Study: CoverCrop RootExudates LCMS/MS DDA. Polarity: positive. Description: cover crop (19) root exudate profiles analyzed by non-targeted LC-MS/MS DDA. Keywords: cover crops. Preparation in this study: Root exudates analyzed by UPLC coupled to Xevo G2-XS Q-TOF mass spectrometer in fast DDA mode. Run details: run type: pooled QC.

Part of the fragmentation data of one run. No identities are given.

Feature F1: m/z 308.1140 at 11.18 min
strong (>30%): 203.089 230.100
medium (5-30%): 272.201

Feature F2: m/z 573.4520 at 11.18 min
strong (>30%): 99.044 157.099 222.145 292.194 292.207 301.897 316.222 373.750 385.173 423.295 474.181 513.429 532.284 533.358 545.366 556.384
medium (5-30%): 117.055 119.049 149.137 184.993 299.088 301.242 306.141 343.175 351.211 492.236 529.375 555.429

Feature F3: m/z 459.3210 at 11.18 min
strong (>30%): 109.029 121.103 150.988 163.097 171.112 175.144 177.157 189.165 204.110 238.172 246.162 265.120 282.284 283.167 299.265 319.131 333.204 348.147 378.045 404.285 413.365 418.301 419.292
medium (5-30%): 81.072 179.149 225.109 241.151 243.133

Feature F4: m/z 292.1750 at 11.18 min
strong (>30%): 83.092 91.053 95.049 141.031 153.152 204.091 207.102 207.122 208.107 208.123 211.071 220.110 221.120 222.129 222.141 224.106 233.142 235.134 236.152 248.143 260.130 262.072 263.078 263.154 263.170 278.173 292.172
medium (5-30%): 249.145

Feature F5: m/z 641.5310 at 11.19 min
strong (>30%): 115.087 365.317 383.329
medium (5-30%): 347.304 366.303 366.318
weak (<5%): 116.072 116.084 116.091 159.084 251.244 366.328 384.340 386.364 401.335 581.748 623.546

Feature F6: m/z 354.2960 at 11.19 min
strong (>30%): 81.073 83.093 97.108 111.114 116.048 123.085 135.117 147.120 151.071 155.141 166.890 173.095 195.178 210.882 254.870 268.111 314.281
medium (5-30%): 136.117 153.020 161.132 177.166 222.165 235.118 255.049 266.959 277.253 295.060 334.867

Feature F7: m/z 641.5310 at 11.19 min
strong (>30%): 115.088 365.318 383.330
medium (5-30%): 347.307 366.306 366.321 384.333
weak (<5%): 366.291 621.376 623.513 623.563 624.527 624.550 634.434

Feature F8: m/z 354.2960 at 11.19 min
strong (>30%): 81.069 95.090 155.142 164.878 198.234 234.084 313.304 327.173 354.295
medium (5-30%): 97.107 107.088 109.104 110.107 111.126 121.070 124.116 166.132 197.089 215.150 227.094 235.254 251.822 273.207 277.165 279.127 294.241 296.232 337.225

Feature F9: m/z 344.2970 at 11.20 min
strong (>30%): 105.070 107.096 135.128 143.974 148.124 159.080 159.117 163.012 169.989 175.054 189.081 198.100 205.044 216.176 220.200 221.204 224.134 230.759 243.130 249.132 258.221 259.073 259.230 271.150 302.225 303.247 314.282 321.208

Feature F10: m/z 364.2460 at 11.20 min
strong (>30%): 97.070 105.070 148.125 171.002 179.070 191.187 222.061 235.055 265.126 271.248 305.259 333.188 347.150 347.166 348.192 364.248
medium (5-30%): 85.069 97.097 133.076 147.114 156.979 171.058 173.136 187.109 219.133 234.112 237.070 261.150

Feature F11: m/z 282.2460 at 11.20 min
strong (>30%): 81.071 83.089 95.086 97.064 97.099 107.086 109.106 111.079 121.102 135.119
medium (5-30%): 67.053 69.068 71.047 77.038 79.052 85.030 85.035 91.058 93.075 95.093 97.104 128.154 134.094 139.119 142.166 149.129 240.272 268.135

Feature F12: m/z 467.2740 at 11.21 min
strong (>30%): 385.179
medium (5-30%): 386.186
weak (<5%): 237.174 342.174 427.271

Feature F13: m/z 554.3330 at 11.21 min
strong (>30%): 87.045 112.112 157.123 211.206 212.101 224.161 225.084 225.142 243.815 263.208 297.203 315.290 326.304 341.191 365.203 367.084 370.314 380.348 385.171 385.189 403.280 451.242 472.948 504.293 505.737 507.313 518.330 536.373

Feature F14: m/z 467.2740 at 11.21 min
strong (>30%): 385.179 386.181
weak (<5%): 196.986 212.247 387.174 427.204

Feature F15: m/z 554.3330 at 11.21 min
strong (>30%): 103.041 254.211 348.332 385.183 514.223
medium (5-30%): 87.044 151.036 186.064 206.194 236.938 265.169 274.219 299.229 312.220 348.074 350.146 365.087 369.786 429.171 432.807 439.438 441.209 499.216 511.363 514.321 525.340 537.394 545.836

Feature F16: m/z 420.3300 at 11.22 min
strong (>30%): 90.981 100.110 171.115 173.138 176.067 183.003 187.143 205.060 211.072 222.179 231.205 233.243 275.178 279.716 295.220 296.931 340.266 345.249 361.278 375.105 375.307 375.346 379.208 379.225 379.283 392.203 402.325

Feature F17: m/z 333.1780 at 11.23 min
strong (>30%): 79.057 95.062 95.087 105.072 109.100 119.086 131.082 139.039 147.121 156.140 159.124 175.064 175.149 189.071 193.152 197.171 218.088 231.124 242.293 246.137 273.149 277.185 300.193 315.224
medium (5-30%): 105.067 107.086 133.082 233.133

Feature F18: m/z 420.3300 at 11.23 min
strong (>30%): 69.075 141.005 155.035 169.123 171.082 174.972 189.013 196.986 203.049 221.163 233.113 243.221 268.233 294.206 298.316 320.924 324.283 330.204 350.213 360.332 364.188 379.202 379.224 380.238 381.000 381.159 381.229 402.292

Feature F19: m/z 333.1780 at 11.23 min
strong (>30%): 67.062 105.070 119.088 149.141 175.157 178.994 185.147 231.159 232.116 251.224
medium (5-30%): 81.069 92.055 131.090 142.073 151.058 151.073 155.079 161.041 176.160 191.084 208.126 213.043 227.118 238.162 243.968 251.132 316.212 333.178

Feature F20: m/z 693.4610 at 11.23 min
strong (>30%): 91.057 231.101 250.071 385.191 393.214 393.334 436.941 460.189 463.305 545.855 551.513 573.830 578.293 592.512 597.075 621.463 635.413 675.503
medium (5-30%): 168.067 228.163 259.078 274.150 531.208 532.364 574.290 629.442 637.314 673.823

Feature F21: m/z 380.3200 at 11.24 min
strong (>30%): 100.110 100.117 159.117 163.151 190.205 199.150 233.076 306.322 340.264
medium (5-30%): 131.071 139.112 140.068 142.130 152.114 183.034 201.130 203.241 205.069 227.192 232.076 249.114 293.136 310.697 319.189 332.257 333.162 334.177 363.303

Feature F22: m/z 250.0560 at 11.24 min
strong (>30%): 105.036 177.073 204.084 232.073 232.083
medium (5-30%): 76.998 77.039 79.060 93.075 95.088 105.069 106.045 109.102 117.065 121.076 123.079 157.034 165.153 176.052 176.064 177.082 178.072 179.074 191.029 203.071 203.081 205.081 233.082

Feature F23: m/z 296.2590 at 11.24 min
strong (>30%): 214.218
medium (5-30%): 81.068 81.075 121.104 140.141 210.128 212.074 215.223 254.112 256.267
weak (<5%): 81.037 85.106 95.085 102.093 128.062 140.926 153.138 186.002 199.108 215.078 227.077 239.077 239.131 241.163 254.105 261.014 266.096 282.118

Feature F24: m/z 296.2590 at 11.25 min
strong (>30%): 214.217
medium (5-30%): 79.050 83.087 95.086 100.085 133.073 134.076 136.091 144.140 170.101 185.120 200.045 210.127 215.230 239.080 248.988 256.271 266.115
weak (<5%): 81.066 81.071 83.054 91.058 107.082 109.027 114.092 196.971 213.035 216.093

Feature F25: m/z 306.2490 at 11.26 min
strong (>30%): 83.090 107.084 156.892 172.117 174.069 180.135 206.165 209.118 224.155 225.082 238.150 248.155 249.156 250.125 263.133 264.195 277.196 289.081 300.670
medium (5-30%): 112.076 185.007 194.098 205.103 224.107 237.098 247.138 248.127 250.157

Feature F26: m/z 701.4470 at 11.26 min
strong (>30%): 701.450
medium (5-30%): 385.196 629.334
weak (<5%): 147.115 245.116 277.844 321.201 341.230 348.014 385.182 410.358 415.882 438.700 442.201 447.274 476.885 484.233 503.309 505.321 509.336 531.253 548.388 561.464 564.930 582.700 630.409 650.706 684.613

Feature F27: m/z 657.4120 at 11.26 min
strong (>30%): 117.087 133.083 135.086 152.113 190.171 223.100 232.137 252.169 328.711 343.208 416.848 453.193 459.294 488.231 497.349 513.162 529.401 540.481 544.102 545.023 552.177 573.105 597.524 613.419 621.287 630.337 636.910 639.315

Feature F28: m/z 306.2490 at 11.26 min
strong (>30%): 98.057 109.104 121.046 121.104 123.121 126.087 134.115 135.080 143.080 148.024 156.094 157.107 159.088 176.111 192.180 195.161 199.150 204.107 208.131 222.121 222.136 226.218 237.178 249.161 250.148 250.221 276.142 276.182

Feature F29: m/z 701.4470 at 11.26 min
strong (>30%): 157.040 201.135 217.110 221.110 221.137 248.200 252.025 283.180 391.185 403.165 465.332 497.342 502.235 516.415 518.406 530.637 560.298 571.326 586.194 615.372 619.296 626.272 631.470 658.222 661.336 667.304 684.064 696.333

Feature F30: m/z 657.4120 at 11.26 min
strong (>30%): 99.083 146.109 174.954 195.100 293.102 383.197 419.088 442.109 473.266 490.255 492.739 501.790 508.608 522.343 551.052 558.419 593.327 613.444 614.315 639.241 640.396
medium (5-30%): 133.085 226.071 291.169 453.159 466.023 614.173 639.609

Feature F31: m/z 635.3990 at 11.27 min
strong (>30%): 635.408
medium (5-30%): 348.997
weak (<5%): 104.008 179.076 193.166 196.130 220.913 256.191 259.156 307.150 323.259 354.770 380.172 386.284 413.311 413.694 430.277 468.054 480.108 489.268 495.956 498.252 510.595 549.320 580.179 590.765 598.591 606.996

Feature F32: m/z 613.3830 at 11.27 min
strong (>30%): 59.046 123.079 132.056 157.113 175.132 177.114 259.021 268.119 301.075 330.153 360.139 364.363 385.182 386.176 427.326 473.323 473.344 495.438 516.526 525.386 569.807 572.275 573.277 575.409 577.347 578.471 595.365 596.979

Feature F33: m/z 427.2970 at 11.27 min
strong (>30%): 301.146 427.301
medium (5-30%): 71.047 97.106 105.074 127.113 139.157 153.090 153.128 171.004 171.016 173.136 189.018 201.131 241.039 241.158 241.193 257.197 268.170 287.091 371.278 381.321 386.171 386.191 387.168 387.184 387.197 409.316

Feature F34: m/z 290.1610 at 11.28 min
strong (>30%): 208.113 275.139 290.160
medium (5-30%): 83.089 107.068 123.034 160.111 167.087 176.065 181.101 194.768 206.104 206.117 207.107 207.114 209.096 209.103 221.110 231.119 232.114 234.139 235.136 247.151 248.135 248.148 249.164 261.157 275.099

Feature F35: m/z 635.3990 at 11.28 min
strong (>30%): 149.023 167.072 221.081 271.956 276.242 279.138 293.143 296.873 368.151 389.326 390.420 495.274 580.259 612.713 617.372 617.505 627.610
medium (5-30%): 87.043 253.113 317.367 385.181 409.381 411.937 469.785 475.792 535.386 546.418 577.514

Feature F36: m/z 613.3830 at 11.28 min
strong (>30%): 613.379
medium (5-30%): 116.112 153.051 171.077 210.097 301.208 339.188 379.235 415.240 421.338 441.269 442.313 467.327 497.340 507.905 510.241 527.242 531.840 532.951 555.373 558.312 560.262 564.328 568.394 572.958 585.426 595.810 595.974

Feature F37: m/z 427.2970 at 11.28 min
strong (>30%): 127.114 301.139 386.183
medium (5-30%): 109.110 114.093 119.088 162.085 167.085 171.009 185.092 189.015 189.026 201.141 210.988 298.088 302.126 302.142 302.154 315.122 315.212 316.153 329.121 339.305 347.139 386.251 387.233 387.280 409.319

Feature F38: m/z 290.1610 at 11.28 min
strong (>30%): 129.020 199.156 204.188 207.121 247.125 248.157 260.149 261.090 275.178
medium (5-30%): 93.988 124.121 145.000 145.111 159.112 167.999 177.007 180.087 193.104 206.083 206.116 207.111 208.173 208.977 235.150 246.140 249.110 265.094 275.133

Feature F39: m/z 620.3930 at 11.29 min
strong (>30%): 157.137 210.079 233.108 263.194 303.272 310.309 339.295 364.110 371.050 385.186 401.183 440.078 451.322 457.028 470.445 485.079 509.664 533.286 545.367 561.254 561.355 563.189 579.350 585.374 618.673
medium (5-30%): 206.115 509.264 539.277

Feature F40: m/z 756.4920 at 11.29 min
strong (>30%): 756.498
weak (<5%): 117.966 131.075 135.086 206.170 209.125 243.128 261.042 376.028 433.322 437.382 452.215 456.198 523.382 547.835 577.439 584.778 603.351 607.448 610.247 647.103 650.225 656.943 674.290 678.344 679.880 713.502 723.033

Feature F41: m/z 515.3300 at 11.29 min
strong (>30%): 226.876 246.188 280.022 308.267 373.267 457.159 459.266 475.261 515.326
medium (5-30%): 105.076 107.970 142.027 159.123 165.134 170.198 214.130 233.078 259.119 299.182 308.181 329.148 389.102 410.316 426.381 427.326 435.239 461.383 498.360

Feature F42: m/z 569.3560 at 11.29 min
strong (>30%): 89.064 118.098 173.126 230.156 241.197 243.084 255.089 256.140 359.221 361.861 371.236 471.353 472.876 473.529 483.260 488.943 515.398 559.444
medium (5-30%): 117.090 177.113 182.119 227.131 284.160 415.093 445.240 470.267 492.260 511.298

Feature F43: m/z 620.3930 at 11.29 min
strong (>30%): 142.953 152.106 216.060 221.148 223.135 225.039 225.755 228.221 233.169 256.118 275.200 337.327 356.157 366.212 368.323 446.547 447.323 474.370 479.159 498.255 502.256 535.263 542.327 561.282 576.369 580.247 603.405 603.438

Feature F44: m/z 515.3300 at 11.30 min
strong (>30%): 98.067 202.119 229.053 233.080 244.033 248.135 264.172 282.065 287.271 289.171 299.125 316.885 317.201 345.081 361.027 370.070 433.239 435.238 435.267 438.310 456.293 465.980 474.175 474.341 477.287 479.273 498.332 498.407

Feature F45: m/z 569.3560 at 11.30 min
strong (>30%): 96.077 127.077 132.070 181.086 207.140 221.143 229.046 237.190 270.252 284.227 289.175 359.174 360.175 369.941 385.189 400.293 420.356 457.168 488.284 490.303 517.810 525.294 529.285 533.322 534.254 537.341 549.347 554.422

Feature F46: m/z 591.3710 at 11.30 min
strong (>30%): 81.066 128.114 153.092 175.113 219.177 279.272 289.159 303.115 308.157 322.216 357.154 367.095 379.201 380.193 407.231 419.382 435.137 440.356 481.369 492.032 508.956 518.559 539.312 540.314 557.646 568.756 572.444 582.363

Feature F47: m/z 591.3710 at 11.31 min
strong (>30%): 123.083 151.117 178.089 280.227 310.105 351.242 375.311 389.266 440.306 455.910 475.311 484.286 485.388 546.253 551.250 573.312 573.326 574.341 580.323

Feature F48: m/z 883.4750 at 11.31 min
strong (>30%): 883.465
weak (<5%): 174.123 209.115 261.128 286.205 382.850 428.342 516.186 537.139 546.287 551.251 585.938 596.064 624.977 666.453 694.349 708.371 724.309 728.360 754.647 761.002 763.958 794.425 801.964 809.272 838.217 844.431 866.583

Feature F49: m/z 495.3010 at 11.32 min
strong (>30%): 89.062 123.114 147.110 169.110 169.196 196.136 210.144 223.134 228.112 235.122 268.271 302.094 325.182 343.087 372.178 374.165 392.707 413.258 413.418 427.342 437.231 445.782 446.390 455.238 455.317 459.371 466.799 478.512

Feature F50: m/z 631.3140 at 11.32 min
strong (>30%): 117.092 156.095 175.131 240.134 329.207 381.154 385.181 397.160 406.459 425.396 427.686 448.244 467.400 485.291 517.315 522.634 532.269 547.126 547.334 548.245 550.314 551.003 590.144 603.415 610.772 614.424

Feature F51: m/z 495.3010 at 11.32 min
strong (>30%): 109.012 123.047 123.111 133.088 165.103 176.976 177.115 196.889 239.087 258.274 259.200 277.142 353.246 360.189 386.214 389.238 397.265 409.268 413.219 427.176 445.186 445.272 445.465 450.331 454.275 455.303 460.318 477.302
